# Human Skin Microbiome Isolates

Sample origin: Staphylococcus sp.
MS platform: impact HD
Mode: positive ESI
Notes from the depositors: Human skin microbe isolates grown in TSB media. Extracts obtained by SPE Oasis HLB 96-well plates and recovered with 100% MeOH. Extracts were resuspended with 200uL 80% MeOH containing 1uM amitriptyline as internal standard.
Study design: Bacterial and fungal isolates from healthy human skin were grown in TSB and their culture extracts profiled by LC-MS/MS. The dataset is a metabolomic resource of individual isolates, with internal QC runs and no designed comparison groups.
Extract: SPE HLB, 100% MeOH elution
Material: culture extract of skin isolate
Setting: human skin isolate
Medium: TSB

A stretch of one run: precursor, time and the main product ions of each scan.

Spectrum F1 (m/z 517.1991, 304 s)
86.060	2
148.986	2
342.180	2
343.168	2
515.300	2
515.364	5
517.199	100

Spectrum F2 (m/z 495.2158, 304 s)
70.025	1
77.000	1
105.001	74
105.040	1
106.005	8
121.069	1
126.993	1
130.973	2
154.993	3
181.049	1
195.064	3
196.068	1
211.059	13
212.065	2
229.138	1
331.158	1
373.176	4
374.178	2
375.185	1
383.090	1
419.175	1
439.151	10
440.154	6
441.151	1
475.199	2
478.210	5
479.220	2
495.216	100

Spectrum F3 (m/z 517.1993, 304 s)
130.975	1
148.985	2
150.982	1
217.111	1
244.109	1
456.255	1
514.350	1
515.363	5
517.199	100

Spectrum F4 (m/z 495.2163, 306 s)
77.002	2
105.001	83
106.004	8
126.990	1
154.991	3
165.064	1
171.040	1
195.061	3
196.070	2
211.059	15
212.062	3
213.056	1
318.116	1
373.176	5
374.181	3
375.183	1
383.088	2
422.149	2
439.151	15
440.153	4
441.154	2
478.214	6
479.216	2
495.217	100

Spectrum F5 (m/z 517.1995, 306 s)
130.974	1
148.985	1
167.002	1
217.110	1
345.182	1
425.186	1
515.330	1
515.369	5
517.198	100

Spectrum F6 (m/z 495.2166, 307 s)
77.001	3
105.001	69
106.004	7
130.974	3
133.070	2
136.048	2
154.991	3
164.958	1
195.061	5
196.070	2
200.082	2
211.059	20
212.066	5
213.053	1
299.152	1
318.119	2
359.156	1
373.175	8
374.179	5
383.087	1
422.155	2
439.152	15
440.151	7
441.157	2
478.215	3
479.215	1
493.309	24
495.216	100

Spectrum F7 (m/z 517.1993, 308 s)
121.035	3
130.970	2
148.987	2
169.113	2
177.065	2
215.072	2
319.086	2
425.178	2
461.137	4
515.322	2
515.364	7
517.198	100

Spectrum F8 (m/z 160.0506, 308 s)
83.980	13
92.984	6
103.025	5
111.997	7
112.958	9
115.024	27
117.026	12
120.026	9
130.037	100
131.039	12
132.054	13
142.034	7
143.046	26
146.045	8
160.051	37

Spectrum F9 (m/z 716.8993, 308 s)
86.061	18
116.039	9
129.074	19
176.015	42
184.051	12
189.067	9
194.982	100
199.160	12
201.102	30
219.060	9
226.098	12
229.101	11
229.136	8
231.061	9
243.125	10
247.058	40
248.063	8
284.148	13
300.143	9
318.098	12
433.133	26
434.133	9
482.221	8
523.468	13
524.476	11
545.451	8
713.446	24
714.452	22

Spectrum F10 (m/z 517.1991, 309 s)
110.039	10
133.060	6
148.987	8
165.065	4
194.983	5
223.132	4
228.960	5
229.138	5
272.154	5
327.287	5
514.360	8
515.374	22
517.197	100

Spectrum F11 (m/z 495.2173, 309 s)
95.050	1
98.952	1
105.001	15
127.007	2
155.042	2
171.041	2
211.058	3
229.140	1
327.277	7
373.178	1
439.147	2
440.153	2
493.310	100
495.213	11

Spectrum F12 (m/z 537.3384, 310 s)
148.984	3
183.090	3
215.118	4
229.138	3
273.068	3
303.110	3
308.169	3
534.378	3
535.366	4
537.336	100

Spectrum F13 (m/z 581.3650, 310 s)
70.029	4
148.986	9
217.096	5
229.137	4
262.084	4
273.080	4
283.245	9
371.161	5
558.016	5
581.366	100

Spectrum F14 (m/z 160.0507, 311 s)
82.944	6
83.977	7
92.985	18
98.943	9
112.958	6
115.023	23
117.026	22
120.028	7
121.033	7
130.036	100
131.042	14
132.052	21
142.038	7
143.046	35
144.053	5
145.034	6
146.044	10
158.033	6
160.051	30

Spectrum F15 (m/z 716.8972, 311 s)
86.061	24
129.073	13
159.068	7
176.015	34
183.091	7
184.050	18
194.982	100
199.160	7
201.103	20
219.060	7
229.097	8
231.063	15
232.062	7
247.057	39
258.094	9
284.145	8
286.128	9
300.139	10
318.097	18
415.126	13
417.141	10
432.765	7
433.135	24
523.467	21
524.468	14
549.491	8
664.418	8
713.449	10

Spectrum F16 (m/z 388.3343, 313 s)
70.026	3
88.043	4
95.052	2
114.060	8
115.005	3
130.972	2
132.073	60
133.076	4
134.079	3
148.986	4
150.085	6
166.999	2
223.028	2
255.215	2
283.249	100
284.252	20
285.256	3
388.334	15

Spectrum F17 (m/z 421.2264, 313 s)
86.061	12
112.961	29
130.973	86
131.976	12
134.969	12
146.955	36
148.986	63
166.998	48
211.122	12
221.035	44
223.028	14
247.921	12
289.928	13
321.129	64
322.135	19
331.943	16
333.046	11
413.966	13
415.971	11
419.175	71
419.274	23
421.223	100

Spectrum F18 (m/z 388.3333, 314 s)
88.040	5
105.002	4
114.061	6
123.086	4
130.972	8
132.073	63
148.986	5
150.085	7
176.984	6
269.236	4
283.249	100
284.252	20
388.335	15

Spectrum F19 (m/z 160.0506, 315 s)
92.986	12
98.988	5
100.958	5
115.022	22
117.027	7
120.028	7
130.036	100
131.041	12
132.054	19
142.036	4
143.045	12
158.033	7
160.049	11

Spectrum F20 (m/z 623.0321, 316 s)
269.922	4
287.934	4
289.931	9
290.915	5
331.944	12
351.951	9
353.946	6
373.956	4
393.962	24
395.959	4
413.969	17
415.965	15
455.983	19
457.977	7
475.990	22
477.985	42
478.982	4
540.004	100
541.008	9
558.016	34
623.031	94

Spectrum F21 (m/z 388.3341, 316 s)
70.028	4
86.058	3
114.060	9
130.971	4
132.073	57
133.077	6
148.988	3
150.087	9
223.051	3
225.025	4
267.091	3
283.249	100
284.251	20
388.333	15

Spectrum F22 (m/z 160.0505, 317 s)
92.986	10
115.023	28
116.023	5
117.026	19
118.034	5
130.037	100
131.042	11
132.052	20
142.040	9
143.045	22
148.986	5
158.032	6
160.051	23

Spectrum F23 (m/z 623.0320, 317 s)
125.961	4
269.923	5
287.935	5
289.931	6
290.914	4
329.947	4
331.943	11
351.950	8
353.945	5
373.956	4
391.966	4
393.963	24
395.959	4
413.970	15
415.966	12
455.982	18
457.977	5
475.989	21
477.985	35
478.982	4
540.003	100
541.006	10
558.014	33
623.031	86

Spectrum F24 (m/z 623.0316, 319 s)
125.962	5
269.923	4
289.929	7
290.913	4
291.925	4
331.942	14
333.940	4
351.950	10
353.944	5
373.957	6
393.962	24
395.959	4
413.969	14
415.965	14
455.981	20
457.978	8
475.988	24
477.985	43
478.983	4
540.003	100
541.005	10
558.014	36
623.032	86

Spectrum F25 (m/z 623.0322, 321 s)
125.961	4
269.922	4
287.934	6
289.930	7
290.915	4
291.925	5
329.947	4
331.944	12
333.939	4
351.950	9
353.945	4
371.957	3
373.956	4
393.963	23
395.959	4
413.969	15
415.966	13
455.982	18
457.979	7
475.989	23
477.985	34
540.004	100
541.008	7
558.014	31
559.014	4
623.032	82

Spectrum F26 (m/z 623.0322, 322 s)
125.962	4
269.920	5
287.934	4
289.929	6
290.913	5
291.925	4
329.946	4
331.943	14
333.940	3
349.953	4
351.950	10
353.947	5
373.955	4
393.962	22
395.959	5
413.970	16
415.966	14
455.982	18
457.979	6
475.989	26
477.985	38
478.982	3
540.003	100
541.007	9
558.015	37
623.031	76

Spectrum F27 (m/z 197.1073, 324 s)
70.026	52
72.043	10
98.026	64
100.041	11
111.996	8
112.082	4
124.081	41
137.045	5
141.111	11
153.039	24
154.048	100
169.111	26
180.077	5
195.089	5
197.107	39

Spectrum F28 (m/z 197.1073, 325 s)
69.016	4
70.026	58
72.043	15
79.018	4
98.027	60
100.042	14
111.992	6
124.083	25
137.042	7
141.111	8
148.984	4
152.079	4
153.040	10
154.047	100
155.049	4
156.041	4
169.110	20
197.108	40

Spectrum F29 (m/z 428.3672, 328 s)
83.049	2
84.044	2
95.052	3
97.069	2
99.010	4
105.038	2
107.057	2
109.067	3
128.075	2
130.035	2
148.987	3
169.074	2
169.109	2
184.966	3
215.120	8
309.266	100
310.269	25
311.277	5
428.366	6

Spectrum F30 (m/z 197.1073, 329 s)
70.026	36
72.042	16
98.027	59
99.032	7
100.041	12
109.055	5
110.031	5
111.995	6
112.082	5
124.082	52
125.041	5
125.089	5
137.043	11
141.111	17
142.115	6
153.037	8
154.048	100
169.109	25
180.076	9
195.091	6
197.107	36

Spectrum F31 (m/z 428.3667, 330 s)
83.051	3
95.050	2
97.068	3
109.069	3
121.073	4
133.069	2
135.089	3
148.987	3
202.084	2
213.101	2
215.120	5
269.113	2
309.266	100
310.272	18
311.282	3
428.365	6

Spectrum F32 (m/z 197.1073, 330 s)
70.026	26
72.042	16
98.026	34
99.028	5
100.040	11
122.049	5
124.082	56
135.063	6
141.110	12
153.038	11
154.047	100
155.052	6
169.108	26
170.060	5
197.107	35

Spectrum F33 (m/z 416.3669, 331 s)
119.054	2
228.961	4
283.250	37
284.252	11
286.259	2
297.266	100
298.268	32
299.271	5
416.366	6

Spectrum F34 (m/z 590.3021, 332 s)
183.127	1
229.136	1
244.068	4
311.282	100
312.286	26
510.344	6
511.348	2
547.283	3

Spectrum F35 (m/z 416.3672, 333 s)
95.052	3
102.057	1
133.035	1
136.903	1
223.026	1
228.959	2
283.249	84
284.251	17
285.259	1
297.266	100
298.269	26
299.274	3
416.367	9

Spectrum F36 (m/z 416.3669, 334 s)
95.050	3
119.054	3
148.985	3
163.123	1
190.941	2
210.951	2
245.110	2
246.971	2
283.249	81
284.250	18
285.255	2
297.266	100
298.270	27
299.272	3
416.368	9

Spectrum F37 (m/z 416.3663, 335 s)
70.025	2
119.054	3
154.917	4
172.927	3
228.961	5
246.971	4
283.249	100
284.253	25
285.256	4
297.265	48
298.273	12
416.366	6

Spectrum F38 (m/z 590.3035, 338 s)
148.991	5
194.982	10
309.194	8
311.283	100
312.288	31
313.290	5
423.208	5
511.346	4
547.293	5
590.303	4

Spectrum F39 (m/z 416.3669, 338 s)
70.027	4
81.033	1
84.046	1
85.067	2
86.062	2
88.040	4
95.052	1
109.068	1
114.060	9
119.056	2
132.073	83
133.078	7
136.905	2
150.087	8
228.963	1
283.250	13
284.249	3
297.265	6
298.269	1
311.282	100
312.285	27
313.287	4
317.190	2
416.367	22

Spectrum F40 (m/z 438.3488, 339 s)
70.025	4
83.050	3
88.040	4
132.073	63
133.078	6
217.063	3
340.304	5
395.156	15
396.161	3
398.238	5
438.349	100

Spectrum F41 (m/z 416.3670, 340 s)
70.028	3
83.050	1
84.044	1
85.064	1
88.041	7
114.061	13
130.973	1
132.073	90
133.076	8
134.078	2
135.088	1
136.902	2
150.087	7
228.973	1
246.972	3
283.249	4
297.266	4
311.282	100
312.286	28
313.288	4
416.365	22

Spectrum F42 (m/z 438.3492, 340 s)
114.061	5
130.971	4
132.074	74
133.077	12
183.129	5
211.123	5
229.137	9
309.264	6
395.157	45
396.162	7
398.239	4
438.349	100

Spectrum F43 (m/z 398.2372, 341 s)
283.244	19
297.269	6
309.267	11
395.157	5
396.162	14
398.238	100

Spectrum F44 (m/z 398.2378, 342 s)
283.248	4
297.268	5
309.271	5
398.236	100

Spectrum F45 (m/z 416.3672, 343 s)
70.028	3
88.041	6
114.059	10
119.058	2
132.073	70
133.075	8
136.903	2
150.086	7
251.032	4
283.252	3
297.263	3
303.002	2
311.282	100
312.288	28
313.296	2
416.366	18

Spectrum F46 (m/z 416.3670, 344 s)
70.027	3
86.059	3
88.040	8
114.062	8
119.056	6
132.074	82
133.076	11
150.088	8
154.917	3
192.936	2
283.251	3
297.266	3
311.283	100
312.286	32
313.286	3
416.366	18

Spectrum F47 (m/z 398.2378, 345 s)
109.070	10
283.251	26
297.265	17
398.238	100

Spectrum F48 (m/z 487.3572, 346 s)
70.025	2
119.053	2
211.063	4
485.112	17
487.357	100

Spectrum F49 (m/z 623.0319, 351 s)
125.963	5
269.921	5
287.933	4
289.930	7
290.915	4
291.926	4
309.941	4
311.936	3
329.948	5
331.943	12
333.938	4
351.951	9
352.934	4
353.946	5
373.954	5
393.963	26
395.960	4
413.970	15
415.966	15
455.983	18
457.979	7
475.990	24
477.985	42
478.982	4
540.004	100
541.006	8
558.015	33
623.032	84

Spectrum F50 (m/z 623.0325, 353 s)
247.916	4
269.922	6
287.934	4
289.930	9
290.914	5
291.927	5
292.909	4
311.937	5
329.948	5
331.942	14
349.956	4
351.951	11
353.945	5
373.955	5
393.963	27
395.959	5
413.970	17
415.967	17
416.952	4
455.982	21
457.978	6
475.989	26
477.986	42
478.982	4
540.004	100
541.006	10
558.015	31
623.032	80

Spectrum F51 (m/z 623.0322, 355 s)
245.921	4
269.921	6
287.935	5
289.929	7
290.913	4
291.924	5
311.938	4
329.947	4
331.943	14
333.937	4
351.949	10
353.948	4
371.960	4
373.957	5
391.968	4
393.963	27
395.959	5
413.970	17
415.966	15
455.983	19
457.978	7
475.989	23
477.985	42
478.986	5
540.004	100
541.005	9
558.015	35
623.032	78
